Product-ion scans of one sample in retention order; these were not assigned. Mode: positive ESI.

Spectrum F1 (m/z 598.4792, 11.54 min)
113.111 [11] 146.054 [12] 159.042 [12] 227.049 [15]
267.956 [12] 273.808 [12] 345.290 [12] 363.075 [17]
509.503 [16] 529.072 [12] 534.718 [17] 595.632 [100]
595.754 [23] 596.634 [72]

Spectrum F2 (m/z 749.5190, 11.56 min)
183.147 [7] 243.187 [7] 326.366 [8] 337.420 [7]
469.478 [100] 470.481 [23] 490.520 [7] 521.527 [31]
522.535 [10] 733.554 [7] 746.156 [7] 747.157 [21]
747.563 [7] 747.811 [11]

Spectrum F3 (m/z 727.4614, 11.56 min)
385.325 [59] 660.699 [78] 662.721 [86] 664.743 [89]
685.732 [100] 686.744 [63] 693.250 [55] 711.833 [56]
712.019 [96] 713.184 [57] 723.794 [99] 725.749 [79]
725.790 [67] 727.459 [59]

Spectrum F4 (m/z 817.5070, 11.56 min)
469.479 [20] 539.494 [12] 650.717 [9] 749.835 [100]
750.837 [54] 751.839 [32] 752.836 [9] 795.883 [10]
805.742 [9] 814.012 [12] 814.218 [11] 814.867 [9]
815.000 [11] 815.859 [58]

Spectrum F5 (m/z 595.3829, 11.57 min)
95.133 [57] 147.189 [58] 189.168 [49] 417.467 [57]
492.712 [59] 492.762 [51] 493.760 [74] 525.517 [100]
526.031 [59] 526.516 [60] 551.827 [68] 575.774 [50]
593.610 [55] 593.675 [52]

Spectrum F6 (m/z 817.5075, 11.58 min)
161.164 [16] 299.176 [12] 301.284 [13] 469.405 [22]
521.464 [17] 749.735 [100] 750.732 [46] 751.750 [10]
813.768 [19] 814.109 [11] 814.424 [13] 814.769 [12]
815.044 [12] 815.751 [71]

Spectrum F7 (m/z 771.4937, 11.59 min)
227.016 [100] 302.286 [28] 363.030 [96] 431.034 [42]
499.047 [83] 567.053 [74] 607.562 [33] 637.619 [51]
727.922 [31] 758.710 [37] 758.967 [70] 768.807 [41]
769.707 [44] 769.813 [39]

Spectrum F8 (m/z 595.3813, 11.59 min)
155.109 [23] 172.129 [27] 227.018 [45] 229.195 [26]
266.042 [36] 295.025 [23] 492.702 [27] 493.697 [25]
525.434 [100] 527.455 [26] 529.461 [25] 547.425 [31]
555.501 [39] 555.616 [34]

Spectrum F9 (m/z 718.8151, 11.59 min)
299.269 [33] 516.040 [41] 548.994 [45] 641.699 [32]
648.616 [47] 650.624 [100] 651.630 [77] 652.615 [32]
653.626 [36] 663.621 [32] 715.603 [33] 715.758 [37]
716.192 [32] 716.664 [51]

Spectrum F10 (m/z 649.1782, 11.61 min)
207.205 [49] 219.164 [41] 391.871 [41] 394.420 [41]
435.096 [49] 448.024 [50] 481.401 [47] 523.545 [73]
626.586 [45] 635.336 [42] 646.565 [47] 646.734 [100]
647.617 [91] 647.658 [60]

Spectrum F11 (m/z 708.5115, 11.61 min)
402.051 [16] 439.330 [24] 495.405 [100] 496.413 [32]
551.484 [31] 552.493 [30] 607.572 [16] 630.359 [13]
663.647 [66] 664.653 [47] 665.653 [15] 695.830 [13]
706.727 [12] 706.810 [13]

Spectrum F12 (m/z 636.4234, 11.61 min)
159.011 [77] 227.015 [49] 261.208 [27] 308.289 [30]
324.339 [25] 363.033 [81] 379.294 [100] 396.333 [36]
431.041 [76] 569.477 [70] 618.664 [26] 633.569 [39]
634.628 [32] 634.709 [36]

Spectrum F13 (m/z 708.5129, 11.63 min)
383.198 [12] 439.272 [38] 495.343 [100] 496.345 [29]
497.352 [8] 551.413 [67] 552.418 [37] 553.422 [8]
607.483 [17] 608.485 [9] 638.527 [7] 663.557 [82]
664.564 [40] 665.562 [7]

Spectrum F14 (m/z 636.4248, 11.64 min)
158.990 [100] 226.987 [93] 267.705 [28] 312.253 [27]
334.010 [27] 362.981 [63] 379.249 [55] 430.984 [37]
437.850 [27] 498.995 [33] 569.407 [32] 633.556 [25]
633.689 [25] 634.518 [57]

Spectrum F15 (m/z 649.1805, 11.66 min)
127.134 [69] 375.186 [78] 438.189 [84] 475.255 [69]
541.304 [69] 578.438 [84] 594.688 [77] 612.873 [89]
637.619 [100] 646.352 [70] 646.832 [70] 647.318 [84]
647.385 [88] 647.443 [88]

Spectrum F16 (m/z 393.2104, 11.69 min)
158.966 [11] 189.085 [6] 229.847 [5] 261.120 [5]
262.205 [5] 272.998 [6] 304.721 [6] 390.180 [4]
391.195 [6] 391.248 [6] 393.216 [100]

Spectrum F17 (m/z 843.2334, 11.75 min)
157.122 [11] 226.986 [11] 246.148 [11] 559.391 [10]
775.651 [100] 776.655 [71] 777.655 [15] 797.645 [15]
823.434 [15] 839.604 [12] 839.690 [11] 840.602 [12]
840.809 [11] 841.716 [10]

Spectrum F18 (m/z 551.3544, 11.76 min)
171.089 [8] 254.233 [7] 403.359 [8] 409.293 [7]
481.332 [29] 482.353 [8] 484.370 [8] 502.863 [8]
503.331 [8] 508.622 [100] 508.694 [11] 546.396 [8]
548.967 [8] 549.284 [7]

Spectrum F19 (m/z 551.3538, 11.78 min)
112.125 [7] 141.054 [6] 226.954 [7] 285.301 [6]
425.234 [6] 465.259 [8] 481.273 [25] 483.282 [6]
508.451 [6] 508.555 [100] 509.559 [35] 510.594 [7]
548.865 [6] 551.361 [52]

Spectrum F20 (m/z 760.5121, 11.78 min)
209.082 [38] 393.260 [37] 454.983 [38] 722.494 [41]
727.514 [66] 733.310 [39] 736.147 [38] 747.514 [67]
748.008 [100] 753.228 [40] 757.417 [49] 758.553 [69]
758.770 [54] 759.012 [99]

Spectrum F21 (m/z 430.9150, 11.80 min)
151.039 [13] 158.965 [16] 226.957 [100] 228.957 [9]
228.989 [10] 252.874 [8] 293.321 [12] 311.296 [9]
345.135 [9] 361.196 [9] 362.937 [14] 363.187 [12]
429.183 [11] 429.330 [22]

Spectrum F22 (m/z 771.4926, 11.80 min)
108.083 [37] 226.954 [13] 362.932 [13] 379.203 [12]
430.917 [24] 497.308 [23] 498.913 [15] 519.305 [16]
632.431 [11] 636.444 [18] 736.746 [15] 769.603 [15]
769.761 [13] 771.500 [100]

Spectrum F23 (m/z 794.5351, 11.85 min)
397.770 [11] 463.803 [12] 643.416 [13] 656.536 [12]
662.439 [15] 722.750 [13] 727.465 [25] 736.696 [11]
761.760 [18] 787.210 [12] 790.777 [12] 791.541 [13]
791.637 [12] 794.547 [100]

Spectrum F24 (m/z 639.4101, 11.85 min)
129.057 [9] 158.972 [8] 178.113 [8] 379.201 [13]
380.191 [8] 520.583 [8] 569.313 [14] 619.550 [8]
635.541 [9] 636.432 [23] 636.539 [25] 637.420 [35]
637.532 [13] 639.417 [100]

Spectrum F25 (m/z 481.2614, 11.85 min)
122.064 [6] 226.255 [6] 226.951 [10] 251.249 [6]
278.298 [6] 284.303 [6] 311.239 [6] 349.314 [5]
406.134 [6] 441.304 [12] 441.360 [8] 442.307 [6]
479.292 [8] 481.267 [100]

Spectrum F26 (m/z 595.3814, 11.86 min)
165.116 [7] 226.959 [10] 279.168 [9] 327.305 [8]
337.256 [7] 469.418 [7] 525.303 [20] 526.296 [7]
528.196 [7] 547.275 [11] 550.599 [9] 592.375 [7]
593.387 [17] 595.386 [100]

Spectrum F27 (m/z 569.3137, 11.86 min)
149.098 [19] 158.963 [85] 226.957 [100] 265.964 [20]
362.934 [34] 398.875 [21] 430.923 [37] 483.191 [20]
523.572 [20] 524.566 [22] 530.531 [47] 566.329 [20]
566.622 [55] 566.829 [23]

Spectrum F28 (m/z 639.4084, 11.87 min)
303.196 [10] 319.215 [6] 379.195 [13] 380.192 [9]
395.196 [8] 397.206 [8] 508.330 [6] 569.321 [10]
623.470 [8] 635.547 [6] 636.428 [8] 637.423 [45]
637.542 [9] 639.417 [100]

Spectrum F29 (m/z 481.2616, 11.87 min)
141.141 [41] 141.167 [45] 226.263 [50] 226.966 [44]
254.292 [100] 291.153 [45] 441.298 [52] 441.378 [43]
448.262 [49] 461.467 [48] 464.233 [47] 465.542 [43]
479.058 [44] 479.261 [92]

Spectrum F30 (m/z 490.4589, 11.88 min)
96.096 [6] 135.007 [7] 218.943 [5] 242.286 [8]
257.107 [6] 261.108 [5] 270.323 [10] 319.140 [5]
333.128 [5] 352.285 [6] 353.145 [5] 488.333 [5]
488.777 [8] 490.466 [100]

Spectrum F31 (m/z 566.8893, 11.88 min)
148.908 [18] 158.969 [36] 226.956 [71] 276.273 [25]
294.938 [30] 362.936 [47] 430.922 [100] 522.553 [38]
548.516 [24] 549.513 [21] 563.534 [20] 564.365 [19]
564.602 [18] 565.284 [17]

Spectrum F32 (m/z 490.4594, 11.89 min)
192.244 [52] 242.219 [73] 270.247 [100] 275.049 [40]
280.015 [41] 389.100 [44] 452.914 [39] 468.711 [39]
487.138 [40] 487.201 [71] 487.215 [94] 488.198 [86]
488.353 [60] 488.716 [41]

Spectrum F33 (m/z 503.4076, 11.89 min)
161.094 [31] 243.058 [26] 249.013 [24] 256.888 [24]
268.195 [25] 287.082 [33] 301.118 [29] 437.129 [70]
439.133 [28] 460.172 [28] 500.395 [100] 501.221 [29]
501.297 [29] 501.393 [51]

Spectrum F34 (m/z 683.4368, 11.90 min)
173.034 [49] 226.899 [42] 325.815 [48] 379.817 [48]
514.935 [42] 613.193 [55] 618.261 [51] 663.271 [41]
666.002 [42] 670.457 [43] 678.151 [52] 680.262 [41]
681.257 [100] 681.385 [55]

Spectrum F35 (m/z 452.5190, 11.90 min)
97.054 [36] 123.084 [42] 127.079 [33] 141.089 [36]
154.998 [42] 214.195 [63] 228.220 [45] 256.231 [100]
262.245 [35] 265.075 [34] 301.132 [36] 444.941 [39]
450.280 [37] 450.348 [38]

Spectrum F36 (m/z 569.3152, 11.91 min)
158.926 [25] 226.897 [100] 250.183 [26] 362.830 [75]
366.742 [26] 394.381 [27] 511.431 [33] 530.394 [38]
531.400 [56] 548.364 [31] 566.225 [46] 566.701 [32]
567.241 [31] 569.323 [47]

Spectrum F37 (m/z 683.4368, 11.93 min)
118.977 [6] 159.136 [6] 161.121 [6] 386.255 [5]
405.234 [5] 424.255 [5] 430.922 [7] 591.420 [5]
613.362 [5] 614.375 [9] 620.437 [9] 663.705 [8]
681.436 [7] 683.446 [100]

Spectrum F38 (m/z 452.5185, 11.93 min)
141.130 [84] 155.070 [100] 196.121 [79] 231.223 [81]
242.296 [77] 265.297 [86] 265.965 [100] 273.065 [77]
384.422 [95] 388.087 [74] 421.088 [72] 449.254 [81]
449.300 [72] 450.295 [81]

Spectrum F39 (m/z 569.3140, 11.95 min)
226.985 [100] 265.313 [26] 266.006 [32] 268.336 [38]
312.340 [34] 362.981 [49] 363.991 [37] 364.987 [24]
430.980 [25] 530.606 [83] 531.490 [25] 550.602 [50]
566.715 [36] 567.770 [25]

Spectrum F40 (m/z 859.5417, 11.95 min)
155.130 [37] 158.988 [53] 362.979 [61] 448.180 [39]
566.997 [37] 583.344 [68] 701.060 [55] 791.687 [62]
794.697 [41] 842.713 [41] 856.730 [42] 857.707 [66]
857.774 [40] 858.031 [100]

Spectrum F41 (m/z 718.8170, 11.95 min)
226.992 [40] 303.250 [37] 533.437 [37] 534.417 [37]
580.475 [41] 648.520 [48] 649.015 [44] 651.541 [44]
700.325 [54] 700.819 [100] 704.079 [41] 715.716 [37]
716.517 [45] 716.690 [67]

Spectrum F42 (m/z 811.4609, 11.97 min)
226.955 [62] 357.298 [36] 583.260 [60] 584.269 [49]
773.772 [45] 794.210 [51] 808.893 [52] 809.229 [74]
809.487 [39] 809.564 [100] 809.642 [34] 809.784 [37]
809.799 [42] 809.873 [53]

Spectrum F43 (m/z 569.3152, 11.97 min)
156.180 [19] 158.966 [51] 226.956 [100] 282.314 [28]
294.944 [25] 339.388 [18] 362.938 [37] 430.923 [36]
522.570 [19] 531.550 [57] 550.530 [24] 566.643 [31]
567.309 [26] 567.385 [23]

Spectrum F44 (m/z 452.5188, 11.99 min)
158.941 [95] 202.228 [80] 211.180 [69] 228.245 [80]
242.257 [71] 290.873 [78] 294.909 [85] 317.067 [100]
385.096 [78] 385.303 [95] 393.176 [69] 433.797 [78]
449.339 [69] 450.429 [73]

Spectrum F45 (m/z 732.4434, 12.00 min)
556.285 [14] 566.824 [20] 568.509 [14] 661.358 [14]
664.379 [100] 665.375 [32] 711.391 [22] 718.339 [15]
728.375 [19] 729.146 [14] 729.227 [14] 729.381 [30]
730.329 [17] 730.389 [15]

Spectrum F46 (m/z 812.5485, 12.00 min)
226.932 [81] 265.928 [53] 794.097 [73] 798.669 [46]
808.782 [67] 809.119 [56] 809.456 [53] 809.687 [100]
809.781 [60] 809.934 [88] 810.181 [59] 810.438 [67]
810.517 [48] 810.701 [48]

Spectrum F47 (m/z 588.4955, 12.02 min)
104.042 [9] 173.081 [9] 282.290 [9] 334.123 [10]
371.811 [9] 525.338 [11] 550.383 [12] 568.542 [13]
585.384 [9] 585.470 [12] 585.603 [11] 585.646 [9]
586.536 [11] 588.504 [100]

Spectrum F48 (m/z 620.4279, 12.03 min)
142.944 [9] 226.953 [17] 282.321 [15] 381.161 [9]
436.485 [9] 438.292 [10] 510.585 [9] 515.330 [9]
576.650 [9] 582.395 [10] 618.422 [26] 618.514 [10]
618.553 [10] 620.436 [100]

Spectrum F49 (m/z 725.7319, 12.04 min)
226.957 [26] 588.514 [36] 589.505 [32] 594.402 [30]
607.399 [27] 658.377 [24] 685.449 [100] 686.456 [44]
687.445 [29] 711.217 [28] 713.879 [23] 722.501 [33]
722.632 [21] 725.733 [70]

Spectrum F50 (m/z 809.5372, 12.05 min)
164.924 [50] 237.182 [34] 401.942 [39] 472.813 [40]
705.559 [34] 720.579 [58] 771.337 [36] 773.027 [34]
784.860 [39] 791.750 [36] 805.600 [47] 806.611 [77]
807.573 [46] 809.542 [100]

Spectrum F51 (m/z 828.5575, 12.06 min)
273.186 [40] 294.945 [42] 620.442 [62] 621.446 [66]
784.545 [58] 794.774 [41] 799.035 [80] 809.538 [57]
809.803 [47] 810.048 [66] 824.551 [47] 825.658 [100]
826.565 [46] 826.673 [63]

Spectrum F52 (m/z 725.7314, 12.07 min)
122.102 [42] 150.135 [30] 503.665 [29] 562.366 [30]
685.445 [75] 686.451 [37] 692.811 [31] 711.231 [48]
711.729 [30] 713.094 [28] 721.820 [36] 722.553 [37]
723.523 [32] 725.739 [100]

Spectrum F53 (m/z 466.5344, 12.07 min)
127.039 [38] 128.148 [47] 133.996 [42] 140.091 [48]
158.967 [35] 228.955 [33] 265.098 [35] 265.967 [51]
325.392 [33] 332.199 [33] 388.267 [35] 463.293 [35]
463.792 [100] 464.519 [46]

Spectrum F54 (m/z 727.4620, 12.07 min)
459.293 [20] 501.670 [20] 504.353 [23] 535.357 [24]
662.442 [26] 664.462 [20] 685.452 [100] 686.451 [47]
687.465 [26] 712.903 [29] 723.524 [42] 724.463 [26]
725.487 [34] 725.734 [40]

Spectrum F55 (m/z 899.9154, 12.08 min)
226.954 [10] 515.254 [16] 575.276 [68] 576.278 [17]
591.270 [24] 592.265 [16] 660.309 [17] 661.313 [100]
662.317 [58] 663.317 [15] 876.941 [21] 877.257 [12]
877.599 [16] 887.562 [10]

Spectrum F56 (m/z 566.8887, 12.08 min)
155.074 [25] 158.967 [57] 217.080 [23] 223.124 [27]
226.956 [97] 265.967 [35] 294.944 [25] 362.932 [100]
430.922 [87] 522.567 [45] 523.571 [29] 563.537 [24]
564.951 [27] 565.371 [55]

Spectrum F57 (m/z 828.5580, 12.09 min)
226.955 [61] 532.377 [29] 621.450 [30] 622.429 [41]
675.479 [28] 809.034 [27] 809.798 [40] 810.283 [35]
812.552 [41] 813.063 [47] 825.536 [33] 825.656 [100]
826.666 [75] 826.900 [33]

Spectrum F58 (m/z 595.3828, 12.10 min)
156.025 [46] 303.147 [68] 320.963 [47] 325.213 [51]
331.188 [93] 362.935 [43] 491.426 [48] 506.604 [46]
525.296 [73] 526.304 [100] 556.454 [43] 558.564 [58]
593.392 [91] 593.522 [61]

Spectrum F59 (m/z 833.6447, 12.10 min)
226.956 [100] 433.275 [41] 522.604 [48] 710.487 [44]
773.485 [39] 779.864 [37] 783.125 [37] 798.789 [37]
812.819 [39] 819.267 [38] 829.233 [80] 830.545 [38]
831.517 [39] 831.626 [48]

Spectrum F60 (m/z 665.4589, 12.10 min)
158.965 [18] 226.956 [19] 309.192 [13] 317.262 [13]
375.260 [13] 396.223 [17] 420.215 [13] 634.443 [15]
662.450 [25] 662.790 [14] 663.450 [34] 663.595 [20]
663.704 [100] 665.467 [84]

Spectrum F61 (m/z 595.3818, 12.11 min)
111.034 [55] 158.950 [62] 226.930 [41] 283.150 [39]
362.889 [63] 430.858 [42] 509.206 [49] 525.228 [65]
526.232 [62] 534.503 [57] 558.786 [49] 593.303 [50]
593.333 [100] 593.505 [40]

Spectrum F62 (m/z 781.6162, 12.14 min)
122.100 [74] 164.918 [46] 226.955 [58] 389.257 [39]
490.325 [47] 499.372 [65] 760.532 [39] 762.016 [59]
762.271 [79] 762.520 [55] 763.017 [45] 764.734 [41]
779.539 [74] 779.877 [100]

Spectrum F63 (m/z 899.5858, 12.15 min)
158.968 [12] 226.951 [13] 531.256 [21] 575.276 [37]
576.281 [14] 591.269 [100] 592.276 [28] 660.305 [18]
661.311 [64] 662.318 [31] 877.273 [29] 877.603 [19]
897.714 [12] 899.593 [12]

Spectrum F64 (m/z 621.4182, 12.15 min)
184.971 [33] 223.145 [35] 254.296 [83] 282.322 [52]
317.171 [38] 379.197 [100] 387.057 [35] 581.496 [34]
585.381 [40] 618.425 [36] 618.479 [37] 618.523 [39]
619.409 [74] 619.460 [79]

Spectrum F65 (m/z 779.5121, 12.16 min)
430.986 [19] 642.517 [19] 647.539 [22] 737.100 [26]
762.119 [52] 762.371 [100] 762.626 [25] 762.863 [48]
763.125 [24] 765.623 [30] 775.577 [19] 775.882 [21]
775.975 [19] 776.644 [25]

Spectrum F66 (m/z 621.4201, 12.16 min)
210.955 [38] 215.172 [42] 254.321 [63] 267.220 [45]
287.239 [50] 298.358 [58] 375.261 [45] 379.248 [69]
546.118 [43] 573.460 [60] 605.509 [47] 618.625 [42]
619.493 [100] 619.537 [65]

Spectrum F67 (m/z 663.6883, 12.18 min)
226.987 [73] 252.912 [93] 257.127 [56] 355.295 [55]
362.984 [100] 430.973 [82] 621.494 [70] 621.529 [85]
622.535 [50] 623.661 [52] 660.551 [72] 661.566 [51]
661.698 [57] 663.696 [53]

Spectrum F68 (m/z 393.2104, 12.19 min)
158.989 [47] 187.034 [41] 226.993 [100] 257.116 [48]
279.194 [43] 321.296 [64] 362.235 [48] 377.376 [43]
386.948 [39] 391.219 [90] 391.263 [43] 391.310 [49]

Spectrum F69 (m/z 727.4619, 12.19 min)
173.104 [17] 264.308 [18] 470.337 [18] 548.632 [18]
658.548 [18] 662.540 [26] 685.542 [45] 686.546 [24]
724.854 [21] 725.102 [29] 725.143 [18] 725.590 [42]
725.716 [18] 725.839 [100]

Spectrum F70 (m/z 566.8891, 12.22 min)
105.074 [21] 158.964 [70] 226.956 [100] 254.290 [28]
257.289 [21] 282.270 [20] 282.314 [34] 294.947 [24]
362.933 [81] 430.919 [51] 464.529 [29] 522.563 [22]
565.327 [39] 565.361 [24]

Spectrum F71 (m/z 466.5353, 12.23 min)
158.962 [1] 214.264 [1] 242.290 [1] 270.314 [2]
273.127 [1] 376.375 [1] 427.280 [1] 463.289 [5]
463.368 [1] 463.788 [1] 464.278 [1] 464.325 [1]
464.526 [2] 466.542 [100]

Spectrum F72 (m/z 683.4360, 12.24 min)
387.240 [6] 391.942 [6] 417.275 [10] 566.371 [6]
613.350 [10] 614.346 [5] 663.455 [6] 663.809 [7]
680.473 [8] 681.411 [6] 681.446 [13] 681.526 [8]
681.650 [6] 683.444 [100]

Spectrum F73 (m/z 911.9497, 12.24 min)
226.953 [54] 466.545 [78] 494.573 [100] 498.973 [62]
550.638 [50] 633.234 [58] 733.283 [56] 756.011 [52]
819.016 [54] 845.195 [51] 862.969 [54] 908.700 [61]
909.665 [72] 911.961 [95]

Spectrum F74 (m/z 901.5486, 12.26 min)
226.958 [65] 460.309 [38] 520.256 [55] 531.247 [51]
591.273 [100] 606.299 [34] 635.285 [33] 825.552 [38]
851.530 [45] 852.528 [76] 877.941 [37] 883.558 [87]
884.550 [47] 885.565 [40]

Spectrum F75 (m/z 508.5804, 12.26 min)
158.976 [68] 185.076 [61] 240.268 [61] 256.267 [73]
270.315 [58] 272.305 [58] 284.299 [100] 434.477 [58]
441.301 [59] 459.221 [59] 465.478 [58] 505.302 [63]
505.793 [61] 506.576 [100]

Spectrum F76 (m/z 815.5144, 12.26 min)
226.958 [16] 555.238 [21] 751.542 [28] 798.547 [20]
811.483 [73] 812.053 [19] 812.476 [43] 812.564 [17]
812.820 [14] 813.484 [38] 813.556 [42] 813.675 [30]
813.894 [56] 815.527 [100]

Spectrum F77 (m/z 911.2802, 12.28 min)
226.956 [100] 265.969 [76] 289.221 [53] 495.578 [53]
504.578 [59] 726.246 [91] 772.441 [58] 773.374 [61]
850.122 [55] 907.495 [68] 908.836 [66] 909.293 [71]
909.579 [63] 909.727 [63]

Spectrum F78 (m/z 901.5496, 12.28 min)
226.953 [64] 494.580 [38] 519.250 [57] 520.255 [100]
591.278 [92] 606.299 [82] 635.294 [50] 823.536 [43]
824.532 [51] 837.485 [52] 851.528 [81] 877.271 [38]
883.550 [82] 884.555 [80]

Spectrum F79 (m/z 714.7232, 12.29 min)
540.384 [37] 627.395 [39] 644.449 [37] 646.457 [65]
647.489 [43] 650.440 [41] 678.729 [39] 683.675 [37]
688.972 [38] 699.460 [55] 699.976 [55] 711.441 [100]
712.444 [77] 712.500 [61]

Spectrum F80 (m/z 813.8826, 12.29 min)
262.893 [14] 475.559 [10] 591.515 [11] 751.546 [49]
771.332 [11] 794.546 [10] 798.788 [12] 799.043 [10]
810.306 [15] 810.618 [10] 811.479 [100] 811.592 [16]
812.307 [10] 813.894 [55]

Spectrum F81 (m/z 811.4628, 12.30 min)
226.956 [43] 301.210 [54] 555.230 [87] 557.425 [47]
583.259 [45] 584.263 [48] 584.783 [44] 585.255 [43]
741.585 [48] 798.810 [61] 799.045 [100] 799.542 [61]
809.549 [54] 809.783 [63]

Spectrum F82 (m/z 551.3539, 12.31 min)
253.191 [34] 257.273 [36] 298.357 [35] 299.362 [34]
433.756 [34] 481.269 [100] 494.578 [34] 496.558 [42]
503.322 [37] 508.591 [35] 548.383 [62] 549.248 [41]
549.473 [45] 549.533 [55]

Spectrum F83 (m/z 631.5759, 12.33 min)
131.099 [17] 158.944 [24] 221.113 [19] 226.925 [90]
303.165 [18] 362.887 [65] 367.806 [21] 430.862 [100]
498.836 [27] 595.791 [19] 615.582 [18] 628.306 [22]
628.418 [20] 629.489 [94]

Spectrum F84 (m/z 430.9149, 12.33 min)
131.053 [7] 158.947 [12] 183.107 [7] 226.925 [100]
227.002 [7] 293.173 [8] 294.898 [8] 321.102 [7]
380.129 [6] 429.121 [13] 429.205 [8] 429.233 [14]
429.267 [25] 429.332 [9]

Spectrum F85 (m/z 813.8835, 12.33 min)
230.972 [20] 555.162 [25] 583.184 [20] 589.418 [16]
689.121 [21] 751.456 [17] 784.173 [15] 798.434 [19]
799.187 [33] 810.194 [19] 811.367 [100] 812.142 [17]
812.214 [53] 812.374 [53]

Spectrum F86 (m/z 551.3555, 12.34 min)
228.206 [40] 256.225 [41] 290.219 [44] 419.166 [41]
464.463 [69] 465.192 [48] 481.210 [98] 482.208 [57]
493.502 [84] 548.316 [40] 548.428 [47] 549.281 [100]
549.356 [62] 549.459 [88]

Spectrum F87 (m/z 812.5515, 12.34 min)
226.930 [52] 265.933 [56] 591.413 [79] 605.825 [53]
608.330 [55] 798.678 [58] 798.925 [50] 799.177 [100]
809.337 [52] 809.443 [59] 809.928 [69] 810.312 [47]
810.432 [48] 810.657 [47]

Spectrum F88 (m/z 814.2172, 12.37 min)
583.263 [19] 647.294 [12] 689.215 [11] 750.509 [13]
751.533 [17] 798.541 [14] 798.794 [28] 800.552 [12]
810.563 [13] 811.475 [100] 812.312 [21] 812.476 [38]
812.570 [27] 814.227 [53]

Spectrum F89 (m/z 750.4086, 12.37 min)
693.452 [3] 709.489 [100] 710.492 [45] 711.488 [51]
712.491 [19] 713.494 [3]

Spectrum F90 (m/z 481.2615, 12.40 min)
114.139 [53] 151.120 [69] 185.014 [59] 230.256 [63]
254.287 [90] 255.292 [85] 256.259 [53] 321.103 [58]
365.178 [55] 441.305 [97] 478.538 [100] 479.251 [52]
479.292 [59] 479.550 [62]

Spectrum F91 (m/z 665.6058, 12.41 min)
139.123 [6] 226.957 [9] 248.830 [9] 257.836 [8]
430.926 [7] 594.546 [8] 648.224 [7] 651.426 [8]
652.955 [10] 662.446 [14] 663.433 [8] 663.472 [10]
663.789 [10] 665.615 [100]

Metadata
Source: Cyanobacteria
Mass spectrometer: maXis
Preparation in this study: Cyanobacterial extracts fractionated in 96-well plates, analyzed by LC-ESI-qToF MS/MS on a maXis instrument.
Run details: method: LC-ESI-qToF MS/MS, maXis
Dataset: Cyanobacteria
Accession: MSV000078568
